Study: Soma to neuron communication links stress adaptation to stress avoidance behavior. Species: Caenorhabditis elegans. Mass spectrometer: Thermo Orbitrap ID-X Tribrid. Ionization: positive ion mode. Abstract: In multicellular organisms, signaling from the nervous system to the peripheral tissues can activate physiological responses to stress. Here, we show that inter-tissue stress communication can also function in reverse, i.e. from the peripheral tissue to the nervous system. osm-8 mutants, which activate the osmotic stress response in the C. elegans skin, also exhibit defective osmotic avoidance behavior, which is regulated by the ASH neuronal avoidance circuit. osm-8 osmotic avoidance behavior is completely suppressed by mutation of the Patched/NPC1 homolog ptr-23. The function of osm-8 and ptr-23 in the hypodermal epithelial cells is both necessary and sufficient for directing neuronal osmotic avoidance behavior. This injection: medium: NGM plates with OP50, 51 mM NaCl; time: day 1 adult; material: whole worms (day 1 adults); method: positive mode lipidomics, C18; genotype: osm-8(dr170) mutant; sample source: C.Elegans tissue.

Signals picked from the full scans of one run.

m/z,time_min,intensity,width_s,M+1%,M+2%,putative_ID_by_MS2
460.2691,0.64,1.6e7,5,27,-,C26H38NO6+
308.1338,0.64,1.3e6,6,-,-,C12H22NO8+
291.1073,0.64,1.1e6,6,-,-,
846.4416,0.67,2.7e6,5,53,-,
416.2270,0.67,1.5e6,6,24,-,
272.1855,0.69,5.1e7,6,-,-,C14H26NO4+
474.2846,0.69,4.8e7,8,27,4,
516.3317,0.69,5.0e6,6,33,5,
346.2221,0.69,4.0e6,8,17,-,C17H32NO6+
616.3840,0.69,1.9e6,5,46,-,
441.3321,0.72,2.9e6,8,-,-,C24H45N2O5+
286.2011,0.72,2.0e6,6,-,-,C15H28NO4+
518.3110,0.72,1.3e6,8,21,-,
453.1670,0.75,1.7e7,6,26,7,
867.3709,0.75,3.5e6,8,57,19,
267.0601,0.75,3.5e6,6,-,-,
258.1810,0.75,2.7e6,6,15,-,
270.2037,0.75,1.7e6,6,-,-,
514.3159,0.75,1.4e6,9,35,-,
338.1935,0.77,4.3e6,5,-,-,
274.1759,0.77,4.0e6,6,13,-,
296.1579,0.77,1.8e6,5,-,-,
313.0892,0.77,1.8e6,8,12,-,C12H18NaO8+
585.3741,0.77,1.5e6,8,36,-,
316.2116,0.80,2.6e8,6,17,1,
485.3581,0.80,2.4e7,6,28,4,C26H49N2O6+
360.2378,0.80,6.1e6,12,21,-,C18H34NO6+
555.3636,0.80,3.6e6,9,30,5,
362.7588,0.80,1.9e6,8,45,-,
314.2325,0.80,1.2e6,8,-,-,C17H32NO4+
308.1339,0.80,1.1e6,6,-,-,C12H22NO8+
393.2494,0.82,2.5e6,8,21,-,
547.2800,0.82,1.4e6,9,-,-,
629.4005,0.82,1.3e6,8,30,-,
260.2218,0.82,1.1e6,8,-,-,
399.1548,0.82,1.1e6,8,22,-,
251.1852,0.85,1.5e6,6,-,-,
643.4160,0.85,1.4e6,9,31,-,
258.2062,0.85,1.4e6,9,14,-,
252.2168,0.85,1.2e6,6,-,-,
358.2586,0.87,5.9e6,11,19,-,C19H36NO5+
474.2687,0.87,3.1e6,11,23,-,
460.2539,0.87,2.2e6,20,26,-,
597.2957,0.87,1.2e6,6,-,-,
342.2636,0.92,1.0e7,6,19,-,C19H36NO4+
384.7718,0.92,8.1e6,9,45,-,
300.1985,0.92,4.0e6,8,36,-,
768.5362,0.92,4.0e6,9,45,14,
353.2221,0.92,3.8e6,6,-,-,C22H29N2O2+
330.2273,0.92,3.3e6,6,21,-,C17H32NO5+
511.4102,0.92,1.3e6,9,30,-,
599.3897,0.95,2.4e7,12,34,7,
587.3113,0.95,5.9e6,6,37,9,
619.2833,0.97,2.3e6,8,32,8,
463.3641,1.05,2.1e6,12,30,-,
419.7743,1.05,1.6e6,11,42,-,
430.2432,1.08,3.1e7,9,22,-,C21H36NO8+
393.2858,1.08,5.1e6,11,26,-,
277.1432,1.08,2.4e6,11,20,-,C16H21O4+
421.3169,1.08,2.2e6,9,-,-,
376.2592,1.08,2.1e6,11,23,-,C21H34N3O3+
477.3795,1.08,1.3e6,11,24,-,
460.2689,1.13,6.3e7,20,27,4,C26H38NO6+
415.2258,1.13,2.0e6,14,33,-,
473.2642,1.15,7.2e6,29,-,-,
448.2535,1.15,2.0e6,9,22,-,C21H38NO9+
415.2112,1.18,3.9e8,14,27,4,
432.2377,1.18,2.1e8,14,27,4,
846.4413,1.18,6.9e7,11,55,18,
502.3160,1.18,1.9e7,15,31,6,
851.3967,1.18,1.7e7,12,49,16,
295.1173,1.18,5.5e6,14,15,-,C15H19O6+
516.3315,1.18,4.3e6,15,32,-,C30H46NO6+
488.3003,1.18,3.8e6,17,28,-,
260.1213,1.18,3.4e6,11,15,-,C14H18N3S+
298.2010,1.18,3.1e6,6,-,-,C16H28NO4+
413.2170,1.18,2.1e6,11,18,-,
446.2534,1.18,1.3e6,18,25,-,
437.1929,1.20,1.5e7,20,27,-,
458.2534,1.20,1.2e7,14,28,3,C26H36NO6+
281.1381,1.20,1.0e7,14,17,-,C15H21O5+
397.2007,1.20,4.7e6,14,27,-,C24H29O5+
415.2295,1.20,2.8e6,14,24,-,
270.3153,1.20,2.6e6,11,27,-,
415.1968,1.20,2.5e6,9,18,-,
432.2527,1.20,1.5e6,11,-,-,
507.2809,1.20,1.4e6,9,-,-,
314.3051,1.26,1.5e6,6,-,-,C19H40NO2+
387.1928,1.33,1.7e6,8,23,-,
526.3609,1.48,2.4e6,12,63,-,
503.3244,1.48,1.2e6,9,26,28,
556.2748,1.51,2.8e6,9,25,6,
441.7876,1.53,3.5e6,12,50,-,
484.2538,1.69,1.5e7,9,27,4,
512.2850,1.69,3.1e6,9,29,5,
489.2092,1.69,1.6e6,9,23,-,
882.5678,1.81,3.7e6,15,56,16,
503.3244,1.81,1.0e6,9,29,35,
542.3237,1.84,6.7e6,11,31,6,LPC 20:5; C28H48NO7P [M+H]+
500.2770,1.84,2.0e6,9,29,-,LPE 20:5; C25H42NO7P [M+H]+
378.2120,1.91,1.1e6,495,-,-,C17H32NO8+
713.4213,1.94,5.5e6,9,43,11,
518.3236,1.97,1.9e6,12,30,6,LPC 18:3; C26H48NO7P [M+H]+
270.2426,2.14,1.8e6,12,17,-,
279.1589,2.19,4.5e7,12,17,1,
301.1409,2.19,2.7e7,12,17,1,
324.2167,2.19,2.6e6,17,16,-,C18H30NO4+
579.2925,2.19,2.4e6,11,38,5,
288.2895,2.19,2.2e6,11,21,-,
317.1147,2.19,2.1e6,12,14,7,
544.3393,2.22,1.9e6,20,34,9,LPC 20:4; C28H50NO7P [M+H]+
494.3238,2.22,1.6e6,9,26,-,
482.3237,2.37,2.2e6,11,27,4,
478.2924,2.45,3.2e6,8,25,-,
520.3393,2.50,5.1e6,9,29,5,LPC 18:2; C26H50NO7P [M+H]+
284.2582,2.73,3.6e6,11,19,-,NAE 15:1; C17H33NO2 [M+H]+
667.9500,2.73,1.3e6,15,88,-,
583.3767,2.75,2.7e6,14,61,-,
1165.7462,2.75,1.1e6,14,63,28,
466.2923,2.80,2.0e6,8,20,-,LPE 17:1; C22H44NO7P [M+H]+
508.3392,2.85,1.2e7,9,27,4,
546.3548,2.85,1.7e6,9,32,5,LPC 20:3; C28H52NO7P [M+H]+
602.3504,3.01,2.1e6,15,40,8,
574.3191,3.01,1.9e6,18,37,6,C32H48NO6S+
466.2924,3.01,1.6e6,8,26,-,LPE 17:1; C22H44NO7P [M+H]+
583.3767,3.13,3.5e6,8,67,-,
1165.7462,3.13,1.4e6,8,70,28,
496.3394,3.13,1.4e6,8,29,-,LPC 16:0; C24H50NO7P [M+H]+
480.3081,3.23,1.6e7,8,26,4,LPE 18:1; C23H46NO7P [M+H]+
498.8036,3.26,3.5e6,8,49,-,
996.5997,3.26,2.5e6,8,51,19,
529.3989,3.28,8.7e7,9,27,4,
522.3551,3.28,1.9e7,8,27,4,LPC 18:1; C26H52NO7P [M+H]+
528.3927,3.28,5.3e6,8,-,-,
551.3809,3.28,4.9e6,9,32,5,
454.2926,3.28,2.7e6,8,22,-,LPE 16:0; C21H44NO7P [M+H]+
1057.7904,3.28,1.5e6,6,55,-,
544.3370,3.28,1.1e6,8,29,-,LPC 18:1; C26H52NO7P [M+Na]+
620.3916,3.41,2.4e6,12,37,6,C31H59NO9P+
487.3519,3.44,7.7e6,6,25,-,
480.3080,3.44,7.6e6,6,25,-,LPE 18:1; C23H46NO7P [M+H]+
508.3028,3.46,2.8e6,6,24,-,C24H46NO8P [M+H]+
399.3101,3.49,2.9e6,11,26,-,
850.5417,3.49,2.7e6,11,55,-,
439.3026,3.49,1.9e6,9,27,-,C23H44NaO6+
417.3208,3.49,1.6e6,9,22,-,C23H45O6+
357.2997,3.49,1.5e6,9,24,-,MG 18:1; C21H40O4 [M+H]+
462.3786,3.49,1.3e6,11,23,-,
617.3556,3.49,1.3e6,9,32,24,
510.3550,3.51,3.2e6,8,25,-,
576.3315,3.54,3.1e6,9,34,6,
531.2737,3.54,2.7e6,9,38,8,
548.3002,3.54,2.0e6,9,44,-,C33H42NO6+
589.3268,3.54,1.1e6,11,40,-,
646.4074,3.61,1.3e6,14,37,-,
468.3080,3.64,4.4e6,6,26,-,LPE 17:0; C22H46NO7P [M+H]+
440.3731,3.66,1.8e6,6,28,-,
809.5390,3.66,1.6e6,14,109,-,
483.9808,3.69,1.1e6,14,53,-,
662.4387,3.72,1.1e6,11,45,-,
654.3314,3.74,2.5e7,8,36,7,
637.3048,3.74,5.0e6,8,38,6,
682.3628,3.74,4.4e6,8,39,8,
476.3579,3.74,3.1e6,6,31,-,C25H50NO7+
724.4097,3.74,2.8e6,8,44,11,
441.3208,3.74,2.7e6,8,27,-,
680.3470,3.74,2.0e6,6,31,-,
504.3892,3.74,1.9e6,8,30,-,
481.3132,3.74,1.8e6,8,30,-,C25H46NaO7+
686.4387,3.74,1.5e6,8,31,-,
381.2997,3.74,1.5e6,8,21,-,C23H41O4+
738.4254,3.74,1.4e6,8,39,-,C38H54F2N9O4+
459.3314,3.74,1.2e6,8,32,-,
659.2869,3.74,1.1e6,8,34,-,
536.3706,3.79,1.8e7,6,30,5,LPC 19:1; C27H54NO7P [M+H]+
724.9658,3.79,4.7e6,14,85,-,
430.3887,3.79,3.2e6,8,29,-,
483.6463,3.79,1.4e6,6,12,-,
303.2316,3.79,1.3e6,6,22,-,C20H31O2+
1448.9244,3.79,1.3e6,14,89,42,
640.3926,3.82,4.1e6,8,75,-,
634.4074,3.84,2.4e6,11,35,-,
1279.7782,3.84,1.7e6,8,68,29,
494.3237,3.92,3.0e6,6,26,-,
524.3707,4.00,1.6e6,6,27,-,LPC 18:0; C26H54NO7P [M+H]+
326.3415,4.05,4.9e6,6,21,-,C21H44NO+
518.3683,4.10,8.6e6,8,29,6,C27H52NO8+
546.3997,4.10,3.0e6,8,35,-,
523.3237,4.10,1.8e6,6,26,-,
453.3183,4.10,1.4e6,9,25,-,
559.3949,4.10,1.2e6,6,33,-,
448.3630,4.10,1.2e6,8,25,-,C24H50NO6+
482.3237,4.12,6.8e6,6,26,-,
578.0390,4.12,1.5e6,15,96,-,
866.5546,4.25,2.9e6,15,100,-,
781.9815,4.27,3.0e6,8,93,-,
480.3445,4.30,1.6e6,6,26,-,
466.3288,4.48,6.9e6,8,25,-,C23H48NO6P [M+H]+
468.3445,4.58,7.0e6,6,26,3,
1008.6458,4.60,1.6e6,8,70,-,
382.3677,4.60,1.6e6,6,-,-,NAE 22:1; C24H47NO2 [M+H]+
399.3102,4.60,1.1e6,8,24,-,
902.3937,4.68,1.1e6,8,56,17,
1008.1444,4.78,1.2e6,8,-,-,
672.7665,4.78,1.0e6,8,-,-,
923.5708,4.81,1.9e6,8,121,-,
413.2659,4.86,2.7e6,47,25,3,
379.3180,4.93,1.2e6,8,21,-,
510.3551,5.11,1.2e6,6,38,-,LPE 20:0; C25H52NO7P [M+H]+
540.4982,5.31,1.7e6,6,35,-,C33H66NO4+
391.2840,5.46,1.2e7,59,25,3,
436.3418,5.46,3.9e6,64,27,4,C26H46NO4+
357.2997,5.46,1.8e6,8,23,-,C21H41O4+
279.1589,5.46,1.5e6,70,-,-,
1065.1597,5.46,1.1e6,6,86,-,
478.3887,5.46,1.1e6,50,34,-,C29H52NO4+
838.5585,5.49,1.2e6,9,49,-,
832.5117,5.59,1.4e6,6,58,14,C46H75NO10P+
802.5588,5.59,1.0e6,15,51,-,
371.3153,5.62,5.5e6,9,27,3,Di(2-ethylhexyl) adipate; C22H42O4 [M+H]+
416.3731,5.62,2.1e6,9,27,-,C24H50NO4+
393.2974,5.62,1.1e6,8,25,-,
473.3175,5.85,1.1e6,8,29,-,
812.5219,5.97,1.5e6,9,53,16,
816.5744,5.97,1.1e6,11,46,-,
800.5216,6.10,9.6e6,9,52,16,C46H74NO8P [M+H]+
776.5217,6.48,3.4e6,12,47,15,C44H74NO8P [M+H]+
460.3629,6.56,1.5e6,43,-,-,C25H50NO6+
826.5373,6.61,1.1e8,9,53,16,C48H77NO8P+
848.5188,6.61,6.4e6,9,56,17,
884.5902,6.61,2.9e6,9,67,17,
1365.9558,6.63,1.2e6,6,80,-,
540.4253,6.68,1.1e7,6,32,6,C31H58NO6+
801.5516,6.78,4.0e6,8,38,8,
814.5373,6.89,2.2e6,9,50,18,
752.5216,6.91,1.1e6,18,-,-,PC 34:5; C42H74NO8P [M+H]+
802.5370,7.06,4.0e7,9,49,14,
824.5190,7.06,2.4e6,11,50,11,C46H76NO8P [M+Na]+
440.4093,7.09,1.5e7,8,29,5,C27H54NO3+
764.5215,7.09,3.3e6,8,49,13,C43H75NO8P+
790.5373,7.21,4.3e6,12,52,14,C45H77NO8P+
828.5529,7.29,3.5e7,9,53,15,C48H78NO8P [M+H]+
850.5348,7.29,2.2e6,9,59,18,C48H78NO8P [M+Na]+
397.4037,7.34,3.4e6,8,33,-,C26H53O2+
379.3932,7.34,1.2e6,8,29,-,C26H51O+
900.5588,7.42,1.9e6,6,63,17,PI 38:6; C47H79O13P [M+NH4]+
740.5220,7.42,1.6e6,23,46,12,C41H75NO8P+
728.5220,7.42,1.0e6,11,-,-,C40H75NO8P+
752.5216,7.44,6.3e6,9,43,11,C42H74NO8P [M+H]+
760.4904,7.52,1.0e6,8,48,17,C43H71NO8P+
778.5370,7.64,1.8e7,12,49,14,C44H76NO8P [M+H]+
816.5531,7.64,2.0e6,11,58,15,C47H79NO8P+
800.5194,7.64,1.3e6,12,45,10,C44H76NO8P [M+Na]+
728.5219,7.64,1.2e6,11,46,13,PC 32:3; C40H74NO8P [M+H]+
828.5529,7.67,4.5e7,8,52,16,C48H78NO8P [M+H]+
850.5346,7.67,2.9e6,8,53,17,
886.6059,7.67,1.4e6,8,47,19,
698.4985,7.80,2.0e6,8,51,12,
670.4673,7.80,1.4e6,8,42,9,
812.5429,7.82,1.6e6,8,51,11,
792.5533,7.92,1.5e6,9,47,12,C45H79NO8P+
728.5220,7.92,1.4e6,9,50,13,C40H75NO8P+
804.5531,8.02,7.3e7,12,50,14,C46H79NO8P+
826.5350,8.02,3.9e6,12,56,14,C46H78NO8P [M+Na]+
862.6060,8.02,2.2e6,11,57,19,
830.5686,8.05,4.4e6,9,59,16,
766.5372,8.08,3.2e7,9,48,13,
716.5220,8.08,2.8e6,11,44,10,C39H74NO8P [M+H]+
788.5200,8.10,1.9e6,9,49,12,
754.5375,8.15,3.9e6,14,45,13,
413.3986,8.25,2.5e6,9,28,5,C26H53O3+
830.5687,8.48,3.7e7,11,52,15,
852.5504,8.48,2.4e6,11,56,16,
704.5221,8.48,1.6e6,9,41,12,C38H74NO8P [M+H]+
888.6218,8.51,1.1e6,11,57,21,
780.5530,8.53,1.1e7,36,51,14,C44H78NO8P [M+H]+
762.5064,8.56,2.2e6,8,48,22,PE 38:7; C43H72NO8P [M+H]+
723.5878,8.56,1.3e6,9,42,12,
568.4568,8.58,6.4e6,8,36,7,C33H62NO6+
742.5377,8.58,6.3e6,14,45,12,C41H76NO8P [M+H]+
724.4907,8.63,1.0e6,8,43,-,PE 35:5; C40H70NO8P [M+H]+
754.5375,8.66,1.9e6,9,48,13,
806.5683,8.81,2.0e7,9,52,14,C46H81NO8P+
828.5508,8.81,1.1e6,9,55,-,C46H80NO8P [M+Na]+
792.5531,8.86,8.3e7,9,49,13,C45H79NO8P+
814.5349,8.86,4.1e6,11,52,13,C45H78NO8P [M+Na]+
850.6059,8.86,2.6e6,9,52,17,
689.5587,8.89,2.2e6,8,41,10,
830.5689,8.91,5.0e6,9,54,17,
818.5689,8.94,1.7e6,14,53,16,C47H80NO8P [M+H]+
730.5378,8.96,5.1e6,11,46,11,C40H77NO8P+
768.5531,9.12,1.1e7,11,48,13,
756.5530,9.19,1.2e7,9,46,12,
723.5879,9.19,1.1e6,8,45,12,
902.5747,9.22,4.3e6,8,51,17,PI 38:5; C47H81O13P [M+NH4]+
718.5378,9.22,2.7e6,11,45,10,
468.4408,9.34,6.7e6,9,29,5,
730.5378,9.34,3.8e6,9,45,13,C40H77NO8P+
832.5845,9.37,7.5e6,9,58,18,C48H82NO8P [M+H]+
425.4351,9.40,2.9e6,8,31,5,C28H57O2+
794.5690,9.40,2.4e6,17,-,-,C45H80NO8P [M+H]+
768.5530,9.42,2.0e7,9,49,13,
790.5352,9.42,1.1e6,11,42,-,
780.5531,9.45,1.9e7,9,50,-,C44H78NO8P [M+H]+
750.5064,9.45,2.0e6,9,46,13,PE 37:6; C42H72NO8P [M+H]+
806.5687,9.52,1.5e8,11,52,14,C46H81NO8P+
828.5506,9.52,5.5e6,12,51,14,C46H80NO8P [M+Na]+
756.5533,9.55,5.8e6,12,49,12,C42H78NO8P [M+H]+
864.6216,9.55,3.1e6,14,58,15,
806.6077,9.55,1.1e6,11,49,-,
782.5687,9.65,2.7e7,17,48,13,
804.5507,9.65,1.3e6,18,49,-,
744.5532,9.70,1.6e7,11,48,13,C41H78NO8P [M+H]+
759.5869,9.70,4.8e6,9,41,11,
706.5378,9.70,1.5e6,9,47,9,PC 30:0; C38H76NO8P [M+H]+
570.5469,9.70,1.2e6,8,31,-,
794.5686,9.72,1.8e7,11,50,13,C45H80NO8P [M+H]+
718.5378,9.83,3.4e6,9,42,11,
832.5844,9.90,8.7e6,15,55,16,C48H82NO8P [M+H]+
726.5300,9.93,1.1e6,8,45,13,C44H72NO7+
757.5568,10.05,1.4e6,15,26,-,
744.5534,10.08,2.2e7,9,45,11,C41H78NO8P [M+H]+
738.5065,10.08,8.3e6,8,48,11,C41H73NO8P+
782.5687,10.13,2.6e7,11,47,12,
804.5508,10.13,1.2e6,12,51,-,
764.5218,10.16,1.4e7,9,48,13,PE 38:6; C43H74NO8P [M+H]+
794.5688,10.23,2.7e7,11,49,14,C45H80NO8P [M+H]+
816.5509,10.23,1.4e6,11,54,15,
770.5689,10.28,1.2e7,12,49,14,C43H80NO8P [M+H]+
678.5090,10.28,1.7e6,11,50,15,
702.5067,10.36,1.2e6,9,43,12,PE 33:2; C38H72NO8P [M+H]+
808.5846,10.43,3.6e7,11,51,14,
830.5664,10.43,2.4e6,11,53,14,
866.6377,10.43,1.1e6,11,59,13,
676.4909,10.49,1.2e6,9,42,-,PE 31:1; C36H70NO8P [M+H]+
441.4300,10.56,1.2e6,9,34,-,C28H57O3+
770.5688,10.59,7.5e7,11,46,13,C43H80NO8P [M+H]+
732.5533,10.59,1.6e7,11,45,11,
794.5694,10.59,5.8e6,11,53,-,C45H81NO8P+
792.5508,10.59,4.0e6,11,50,-,
828.6220,10.61,2.6e6,9,55,15,
738.6465,10.64,3.0e7,9,44,11,
760.6282,10.66,1.3e6,11,54,11,
737.6404,10.66,1.2e6,11,-,-,
714.5066,10.71,2.0e6,8,49,12,PE 34:3; C39H72NO8P [M+H]+
702.5066,10.74,2.0e6,9,40,11,PE 33:2; C38H72NO8P [M+H]+
740.5223,10.79,3.1e6,9,44,12,C41H75NO8P+
758.5688,10.82,2.5e7,11,46,12,C42H81NO8P+
780.5508,10.82,1.4e6,11,47,-,C42H80NO8P [M+Na]+
834.6000,10.87,4.2e6,11,56,16,PC 40:6; C48H84NO8P [M+H]+
752.5218,10.89,9.4e6,11,48,13,PE 37:5; C42H74NO8P [M+H]+
782.5692,10.94,2.6e6,9,48,15,
808.5845,10.99,2.3e7,9,51,14,
830.5663,10.99,1.7e6,9,48,16,
586.4382,11.02,1.8e6,9,45,9,
820.5844,11.07,9.0e7,9,53,15,C47H82NO8P [M+H]+
842.5660,11.07,4.3e6,12,53,16,C47H82NO8P [M+Na]+
878.6374,11.09,3.4e6,11,53,15,
766.5376,11.09,1.9e6,11,52,-,PE 38:5; C43H76NO8P [M+H]+
796.5843,11.25,1.5e7,17,49,13,C45H83NO8P+
758.5687,11.27,1.5e7,11,46,12,C42H81NO8P+
752.5219,11.27,5.5e6,9,51,13,PE 37:5; C42H74NO8P [M+H]+
728.5223,11.27,2.3e6,11,40,11,
720.5535,11.30,1.5e6,11,43,11,PC 31:0; C39H78NO8P [M+H]+
690.5065,11.32,3.0e6,17,41,9,
784.5844,11.35,8.4e7,11,49,13,
842.6374,11.35,2.8e6,11,49,18,
746.5689,11.37,1.7e7,11,47,13,
806.5663,11.37,4.1e6,12,51,9,
716.5222,11.53,2.6e6,9,43,11,PE 34:2; C39H74NO8P [M+H]+
728.5222,11.55,1.8e6,11,46,13,
758.5687,11.58,5.7e7,9,46,11,C42H81NO8P+
780.5508,11.58,3.0e6,9,48,13,C42H80NNaO8P+
816.6221,11.58,1.8e6,9,54,13,
740.5224,11.63,1.9e6,8,43,11,PE 36:4; C41H74NO8P [M+H]+
766.5377,11.70,2.3e6,9,51,-,C43H77NO8P+
796.5843,11.75,1.3e7,9,49,13,C45H83NO8P+
778.5376,11.75,2.8e6,8,49,-,C44H77NO8P+
834.6002,11.78,3.1e6,11,55,17,C48H85NO8P+
613.5399,11.80,1.5e6,9,38,9,C37H73O6+
753.5773,11.83,1.1e6,9,35,-,
753.6125,11.85,1.6e8,11,45,11,
752.6064,11.85,9.9e6,11,-,-,
808.5845,11.85,7.9e6,11,54,-,
775.5945,11.85,5.3e6,12,42,10,
811.6657,11.88,2.9e6,14,48,-,SM 42:3;O2; C47H91N2O6P [M+H]+
754.5381,11.91,1.3e6,11,55,16,
716.5222,12.01,4.2e6,9,41,10,PE 34:2; C39H74NO8P [M+H]+
832.5822,12.01,1.2e6,12,57,-,C46H84NO8P [M+Na]+
810.6001,12.03,2.2e7,11,51,14,C46H84NO8P [M+H]+
868.6532,12.03,1.1e6,9,50,14,
822.5999,12.06,1.8e7,9,51,14,C47H85NO8P+
742.5377,12.08,7.8e6,11,47,11,PE 36:3; C41H76NO8P [M+H]+
704.5222,12.11,1.9e6,11,39,11,PE 33:1; C38H74NO8P [M+H]+
734.5692,12.13,2.2e6,11,44,11,
746.5690,12.29,6.1e6,11,44,11,
716.5221,12.31,5.3e6,9,46,11,PE 34:2; C39H74NO8P [M+H]+
772.5844,12.36,1.1e8,11,49,12,C43H82NO8P [M+H]+
794.5663,12.39,4.8e6,12,53,11,
830.6377,12.39,3.4e6,12,56,14,
